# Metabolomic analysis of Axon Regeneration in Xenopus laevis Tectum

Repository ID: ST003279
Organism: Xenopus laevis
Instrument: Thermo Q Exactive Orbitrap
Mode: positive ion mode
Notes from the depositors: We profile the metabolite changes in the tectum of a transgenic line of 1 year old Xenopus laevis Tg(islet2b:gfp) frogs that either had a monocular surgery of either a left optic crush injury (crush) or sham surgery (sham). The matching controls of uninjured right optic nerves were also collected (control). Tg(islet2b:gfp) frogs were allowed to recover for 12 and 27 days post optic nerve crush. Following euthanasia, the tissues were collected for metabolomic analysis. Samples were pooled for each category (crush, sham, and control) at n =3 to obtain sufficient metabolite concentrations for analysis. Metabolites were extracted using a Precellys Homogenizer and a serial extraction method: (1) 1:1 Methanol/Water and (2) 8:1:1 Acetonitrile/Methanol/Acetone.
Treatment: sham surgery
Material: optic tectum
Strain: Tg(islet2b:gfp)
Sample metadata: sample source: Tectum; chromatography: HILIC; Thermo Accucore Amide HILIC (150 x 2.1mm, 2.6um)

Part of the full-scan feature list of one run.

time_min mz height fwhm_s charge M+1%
2.07 74.097 1.7e6 3 - -
2.18 136.061 1.1e6 6 - -
2.21 104.107 6.1e6 4 - -
2.23 104.107 4.2e7 4 1 5
2.23 83.061 6.8e6 3 - -
2.23 136.061 6.1e6 4 - -
2.23 105.042 6.0e6 4 1 4
2.23 88.112 3.1e6 4 1 6
2.23 167.154 2.9e6 4 - -
2.23 146.117 1.7e6 4 1 7
2.23 79.990 1.6e6 4 - -
2.23 113.107 1.6e6 5 - -
2.31 74.097 5.7e6 3 - -
2.31 167.154 2.2e6 8 - -
2.31 146.117 1.4e6 8 - -
2.33 284.331 7.6e8 4 - -
2.33 104.107 3.1e8 7 - -
2.33 332.331 1.8e8 4 1 25
2.33 136.062 1.3e8 7 1 5
2.33 304.299 8.2e7 4 1 21
2.33 256.300 7.1e7 4 1 16
2.33 360.362 5.3e7 4 1 26
2.33 279.093 5.2e7 4 1 17
2.33 83.061 5.0e7 6 1 5
2.33 298.310 4.8e7 4 1 19
2.33 337.240 3.3e7 4 1 9
2.33 316.211 2.5e7 4 1 15
2.33 105.043 2.2e7 4 1 3
2.33 300.326 2.1e7 4 1 18
2.33 125.107 1.8e7 4 1 6
2.33 139.123 1.6e7 4 - -
2.33 205.079 1.6e7 4 1 8
2.33 286.337 1.4e7 4 - -
2.33 118.123 1.4e7 4 - -
2.33 318.292 1.4e7 4 1 18
2.33 342.336 1.4e7 4 1 20
2.33 282.315 1.4e7 4 1 19
2.33 81.045 1.4e7 4 1 4
2.33 100.112 1.1e7 4 - -
2.33 111.092 1.1e7 4 - -
2.33 233.201 1.1e7 4 1 13
2.33 346.310 1.0e7 4 1 18
2.33 228.268 8.6e6 4 1 13
2.33 130.159 8.4e6 4 - -
2.33 300.201 8.2e6 4 1 12
2.33 344.227 7.8e6 4 1 14
2.33 168.158 7.5e6 4 - -
2.33 263.089 7.5e6 4 - -
2.33 217.104 7.4e6 4 - -
2.33 273.167 7.2e6 4 1 10
2.33 118.086 7.1e6 4 - -
2.33 326.378 7.0e6 4 1 23
2.33 141.139 6.9e6 4 - -
2.33 352.182 6.6e6 4 1 22
2.33 305.157 6.0e6 4 1 12
2.33 203.175 6.0e6 4 - -
2.33 388.253 5.9e6 4 1 18
2.33 251.185 5.7e6 4 1 12
2.33 87.100 5.7e6 4 - -
2.33 261.131 5.7e6 4 - -
2.33 132.102 5.6e6 4 - -
2.33 153.139 5.4e6 4 - -
2.33 180.059 5.3e6 4 - -
2.33 116.107 5.2e6 4 - -
2.33 79.990 5.0e6 3 - -
2.33 432.280 4.9e6 4 1 15
2.33 462.349 4.8e6 4 1 29
2.33 368.425 4.8e6 4 1 24
2.33 532.383 4.7e6 4 1 31
2.33 576.410 4.7e6 4 1 28
2.33 133.076 4.6e6 4 - -
2.33 353.145 4.6e6 4 1 25
2.33 239.149 4.5e6 4 - -
2.33 195.123 4.5e6 4 - -
2.33 102.128 4.5e6 4 - -
2.33 340.321 4.2e6 4 1 26
2.33 314.305 4.2e6 4 1 22
2.33 144.982 4.0e6 4 - -
2.33 368.352 4.0e6 4 - -
2.33 620.436 4.0e6 4 1 32
2.33 318.279 4.0e6 4 - -
2.33 196.206 3.8e6 4 1 13
2.33 75.100 3.8e6 4 - -
2.33 566.345 3.7e6 4 1 27
2.33 240.180 3.7e6 4 - -
2.33 365.157 3.6e6 4 - -
2.33 82.053 3.6e6 4 - -
2.33 208.118 3.6e6 4 - -
2.33 90.977 3.5e6 5 - -
2.33 313.321 3.5e6 4 - -
2.33 182.190 3.5e6 4 - -
2.33 488.357 3.4e6 4 1 26
2.33 610.371 3.4e6 4 1 32
2.33 354.409 3.4e6 4 1 25
2.33 388.393 3.3e6 4 1 29
2.33 271.274 3.3e6 4 - -
2.33 374.341 3.3e6 4 1 21
2.33 321.131 3.2e6 4 1 15
2.33 476.306 3.1e6 4 1 16
2.33 270.279 3.1e6 4 - -
2.33 242.284 3.1e6 4 - -
2.33 312.289 3.0e6 4 1 15
2.33 349.183 3.0e6 4 - -
2.33 97.076 3.0e6 4 - -
2.33 348.326 3.0e6 4 1 19
2.33 212.149 3.0e6 4 - -
2.33 258.279 3.0e6 4 - -
2.33 114.128 2.9e6 4 - -
2.33 296.294 2.9e6 4 - -
2.33 299.306 2.8e6 4 - -
2.33 129.139 2.8e6 4 - -
2.33 127.123 2.8e6 4 - -
2.33 285.290 2.8e6 4 1 15
2.33 91.055 2.8e6 4 - -
2.33 328.232 2.7e6 4 1 3
2.33 664.462 2.7e6 4 1 28
2.33 103.095 2.6e6 4 - -
2.33 97.040 2.6e6 4 - -
2.33 520.332 2.5e6 4 1 16
2.33 597.339 2.5e6 4 1 36
2.33 654.397 2.4e6 4 1 34
2.33 155.144 2.4e6 4 - -
2.33 522.318 2.4e6 4 1 30
2.33 270.315 2.4e6 4 - -
2.33 195.149 2.4e6 4 - -
2.33 69.045 2.4e6 4 - -
2.33 631.300 2.3e6 4 - -
2.33 366.292 2.3e6 4 - -
2.33 409.183 2.3e6 4 - -
2.33 698.423 2.3e6 4 1 36
2.33 277.114 2.3e6 4 - -
2.33 102.055 2.2e6 4 - -
2.33 277.105 2.2e6 4 - -
2.33 641.365 2.2e6 4 - -
2.33 198.098 2.2e6 4 - -
2.33 553.313 2.2e6 6 - -
2.33 291.216 2.1e6 8 - -
2.33 160.133 2.0e6 6 - -
2.33 453.209 2.0e6 4 - -
2.33 312.362 2.0e6 4 - -
2.33 137.059 1.9e6 4 - -
2.33 158.154 1.9e6 6 - -
2.33 119.118 1.9e6 4 - -
2.33 708.488 1.9e6 4 - -
2.33 338.260 1.8e6 4 - -
2.33 587.274 1.8e6 4 - -
2.33 393.209 1.8e6 4 - -
2.33 564.358 1.8e6 4 1 24
2.33 121.975 1.8e6 4 - -
2.33 313.198 1.7e6 6 - -
2.33 283.175 1.7e6 8 - -
2.33 114.111 1.6e6 4 - -
2.33 509.287 1.6e6 4 - -
2.33 444.331 1.6e6 4 - -
2.33 146.980 1.6e6 4 - -
2.33 356.316 1.6e6 4 - -
2.33 119.086 1.6e6 4 - -
2.33 202.180 1.5e6 6 - -
2.33 370.367 1.5e6 4 - -
2.33 330.315 1.5e6 4 - -
2.33 188.164 1.5e6 7 - -
2.33 608.384 1.5e6 4 - -
2.33 493.313 1.4e6 4 - -
2.33 497.235 1.4e6 4 - -
2.33 536.612 1.4e6 4 1 39
2.33 172.980 1.4e6 4 - -
2.33 478.292 1.4e6 4 - -
2.33 331.208 1.4e6 5 - -
2.33 742.449 1.4e6 4 - -
2.33 230.248 1.4e6 6 - -
2.33 336.237 1.4e6 4 - -
2.33 222.170 1.3e6 4 - -
2.33 302.284 1.3e6 7 - -
2.33 719.353 1.3e6 4 - -
2.33 244.190 1.3e6 5 - -
2.33 88.076 1.3e6 6 - -
2.33 173.107 1.3e6 5 - -
2.33 148.097 1.3e6 6 - -
2.33 155.118 1.3e6 4 - -
2.33 296.243 1.3e6 4 - -
2.33 340.393 1.3e6 4 - -
2.33 220.090 1.3e6 6 - -
2.33 101.108 1.2e6 6 - -
2.33 193.133 1.2e6 6 - -
2.33 228.232 1.2e6 4 - -
2.33 421.316 1.2e6 7 - -
2.33 652.411 1.2e6 4 - -
2.33 215.125 1.2e6 4 - -
2.33 527.274 1.2e6 5 - -
2.33 132.003 1.2e6 4 - -
2.33 272.294 1.2e6 6 - -
2.33 165.139 1.2e6 5 - -
2.33 752.514 1.1e6 6 1 47
2.33 277.078 1.1e6 4 - -
2.33 537.339 1.1e6 6 - -
2.33 252.144 1.1e6 4 - -
2.33 696.437 1.1e6 4 - -
2.33 190.086 1.1e6 8 - -
2.33 437.235 1.1e6 4 - -
2.33 122.097 1.1e6 5 - -
2.33 159.113 1.1e6 7 - -
2.33 372.258 1.1e6 4 - -
2.33 334.287 1.0e6 4 - -
2.33 308.243 1.0e6 4 1 8
2.37 102.091 3.0e6 8 - -
2.38 285.333 9.3e6 6 - -
2.40 136.061 6.0e6 8 - -
2.44 74.097 1.1e7 7 - -
2.45 81.045 1.1e7 5 - -
2.47 83.061 9.8e7 4 - -
2.47 95.061 1.1e7 8 - -
2.47 82.053 5.0e6 7 1 4
2.51 74.097 7.2e6 4 - -
2.51 87.092 3.6e6 32 1 6
2.51 102.055 2.3e6 9 - -
2.51 100.087 1.7e6 8 - -
2.52 137.045 3.8e6 5 - -
2.54 83.061 1.3e8 7 - -
2.54 123.079 6.3e6 5 - -
2.54 138.066 1.5e6 18 - -
2.58 83.061 1.5e8 4 - -
2.58 81.045 1.6e7 7 - -
2.58 82.053 7.0e6 8 1 4
2.58 100.087 1.3e6 6 1 7
2.59 137.045 1.1e7 4 - -
2.59 324.150 1.7e6 13 - -
2.59 102.091 1.7e6 6 1 8
2.59 100.112 1.3e6 9 - -
2.61 83.061 1.2e8 5 - -
2.61 836.520 3.2e6 17 1 64
2.61 298.346 2.4e6 18 - -
2.63 154.072 2.8e6 7 - -
2.65 81.045 1.3e7 7 - -
2.68 83.061 1.3e8 4 - -
2.70 137.045 2.0e7 6 - -
2.70 74.097 7.3e6 20 - -
2.70 774.541 2.8e6 22 1 46
2.70 102.091 1.7e6 9 - -
2.72 83.061 1.4e8 5 1 4
2.72 100.087 1.2e6 16 - -
2.73 95.061 1.3e7 16 - -
2.73 123.079 6.7e6 14 - -
2.75 83.061 1.4e8 7 1 4
2.75 137.045 2.4e7 6 1 5
2.75 154.072 4.7e6 8 1 5
2.75 182.103 4.2e6 22 - -
2.75 178.072 3.0e6 19 1 8
2.75 750.541 2.0e6 19 - -
2.75 748.525 1.2e6 18 1 48
2.75 554.286 1.2e6 26 1 36
2.75 84.058 1.0e6 13 - -
2.77 776.558 1.1e6 16 1 47
2.77 790.536 1.1e6 19 1 58
2.82 83.061 1.4e8 4 - -
2.82 137.045 1.6e7 3 - -
2.82 81.045 1.6e7 4 1 5
2.82 95.061 1.5e7 10 - -
2.86 83.061 1.2e8 4 - -
2.86 81.045 1.7e7 12 - -
2.89 792.551 3.2e6 25 1 45
2.89 764.520 2.6e6 30 1 44
2.89 766.537 1.2e6 30 1 50
2.89 768.552 1.2e6 26 1 52
2.91 83.061 1.2e8 6 - -
2.98 167.154 1.4e6 4 - -
3.01 83.061 1.1e8 8 - -
3.01 82.053 7.4e6 5 1 4
3.03 100.112 6.4e6 21 - -
3.03 138.066 1.7e6 134 - -
3.05 82.053 7.8e6 23 1 4
3.05 97.040 3.4e6 126 1 5
3.05 130.159 2.1e6 23 1 9
3.07 83.061 1.2e8 4 - -
3.07 95.061 1.4e7 7 - -
3.07 137.045 8.5e6 7 - -
3.07 123.079 6.7e6 8 - -
3.08 83.061 1.3e8 4 - -
3.08 81.045 1.7e7 6 - -
3.14 104.107 4.8e6 5 1 4
3.14 86.097 4.1e6 4 - -
3.14 300.325 2.1e6 7 - -
3.14 146.117 1.3e6 5 - -
3.14 348.209 1.2e6 15 1 19
3.15 83.061 1.4e8 6 - -
3.15 96.064 1.1e6 141 - -
3.17 100.112 5.9e6 17 - -
3.17 114.066 1.7e6 18 1 6
3.19 832.582 3.4e6 27 1 53
3.20 804.551 1.6e6 27 - -
3.22 83.061 1.2e8 6 - -
3.24 834.598 3.2e6 26 - -
3.24 84.508 1.1e6 3 - -
3.26 806.567 1.6e7 26 1 52
3.26 781.555 2.3e6 29 - -
3.26 809.587 1.7e6 26 - -
3.27 81.045 1.7e7 15 - -
3.33 83.061 1.1e8 4 - -
3.33 95.061 1.2e7 5 - -
3.34 83.061 1.1e8 6 - -
3.38 84.620 1.2e6 10 - -
3.40 760.583 5.6e7 18 1 46
3.40 732.551 4.8e7 18 1 43
3.40 758.567 8.7e6 20 1 47
3.40 746.603 8.4e6 17 1 51
3.40 782.567 7.4e6 24 1 48
3.40 734.568 7.0e6 16 1 51
3.40 780.551 5.1e6 21 - -
3.40 786.598 3.8e6 20 1 47
3.40 808.581 3.2e6 26 - -
3.40 730.536 3.0e6 20 1 47
3.40 718.572 2.6e6 17 1 44
3.40 706.536 2.6e6 17 1 40
3.40 81.394 2.3e6 19 - -
3.40 810.599 2.1e6 29 1 52
3.40 788.615 2.0e6 17 1 48
3.40 744.587 1.9e6 18 1 41
3.40 835.601 1.9e6 26 - -
3.40 746.568 1.1e6 16 1 40
3.47 83.061 1.2e8 10 - -
3.47 81.045 1.5e7 23 - -
3.47 100.112 6.5e6 4 - -
3.47 84.508 2.7e6 18 - -
3.50 83.061 1.2e8 6 - -
3.50 123.079 5.5e6 7 - -
3.54 83.061 1.2e8 9 - -
3.61 100.112 1.1e7 6 - -
3.66 301.284 3.5e6 12 - -
3.68 81.045 1.5e7 5 - -
3.69 100.112 1.6e7 5 - -
3.73 284.330 9.4e6 14 - -
3.73 301.284 7.4e6 7 1 18
3.73 329.315 3.7e6 20 1 23
3.73 526.291 3.2e6 23 1 27
3.73 141.138 2.8e6 28 - -
3.73 502.291 1.2e6 18 1 25
3.75 100.112 1.8e7 4 - -
3.78 100.112 2.0e7 12 - -
3.80 83.061 1.1e8 12 - -
3.80 81.045 1.6e7 6 1 4
3.80 95.061 1.2e7 5 - -
3.80 82.053 6.6e6 41 1 5
3.80 123.079 5.3e6 12 - -
3.83 83.061 1.0e8 4 - -
3.83 95.061 1.3e7 12 - -
3.83 74.097 8.4e6 9 - -
3.83 301.284 6.8e6 9 - -
3.83 568.338 2.7e6 21 1 33
3.83 544.338 1.6e6 21 1 32
3.85 83.061 1.0e8 5 - -
3.85 100.112 1.8e7 6 1 7
3.85 81.045 1.5e7 7 - -
3.85 522.354 5.6e6 24 1 28
3.85 496.338 5.1e6 23 1 25
3.85 494.322 3.6e6 22 1 25
3.89 118.123 3.4e6 7 - -
3.90 74.097 6.8e6 6 - -
3.96 83.061 1.0e8 13 - -
3.96 113.107 4.2e6 8 - -
3.97 202.179 4.3e6 6 - -
3.99 118.123 6.1e6 6 - -
3.99 301.284 4.1e6 10 - -
4.02 113.107 6.5e6 4 - -
4.04 83.061 9.2e7 8 - -
4.04 118.123 8.6e6 3 - -
4.06 102.128 2.8e6 34 1 7
4.06 158.153 2.3e6 19 1 10
4.08 284.330 9.0e6 22 - -
4.08 102.091 3.4e6 47 1 6
4.08 111.092 1.8e6 32 1 8
4.08 97.076 1.0e6 47 - -
4.09 83.061 9.9e7 4 - -
4.13 118.123 1.3e7 12 1 7
4.13 113.107 9.1e6 8 - -
4.13 202.179 8.8e6 14 1 11
4.13 210.133 2.5e6 5 - -
4.15 83.061 9.0e7 6 - -
4.15 74.097 1.1e7 15 - -
4.15 570.281 1.1e6 18 1 31
4.16 100.112 8.1e6 24 - -
4.20 83.061 8.3e7 5 - -
4.22 81.045 1.5e7 8 - -
4.22 113.107 7.9e6 14 - -
4.22 123.079 4.7e6 6 - -
4.23 210.133 1.2e7 6 - -
4.23 82.053 5.6e6 9 - -
4.27 118.123 1.2e7 4 - -
4.27 153.090 2.4e6 12 - -
4.32 81.045 1.4e7 5 - -
4.32 95.061 1.0e7 4 - -
4.34 83.061 9.2e7 6 - -
4.36 123.079 4.8e6 16 - -
4.37 83.061 8.9e7 5 - -
4.37 81.045 1.5e7 8 - -
4.37 95.061 1.3e7 7 - -
4.37 88.076 4.2e6 17 1 4
4.39 83.061 8.9e7 4 - -
4.43 210.133 2.1e7 14 1 0
4.43 74.097 1.3e7 17 - -
4.43 118.123 1.1e7 8 - -
4.43 153.090 2.0e6 14 - -
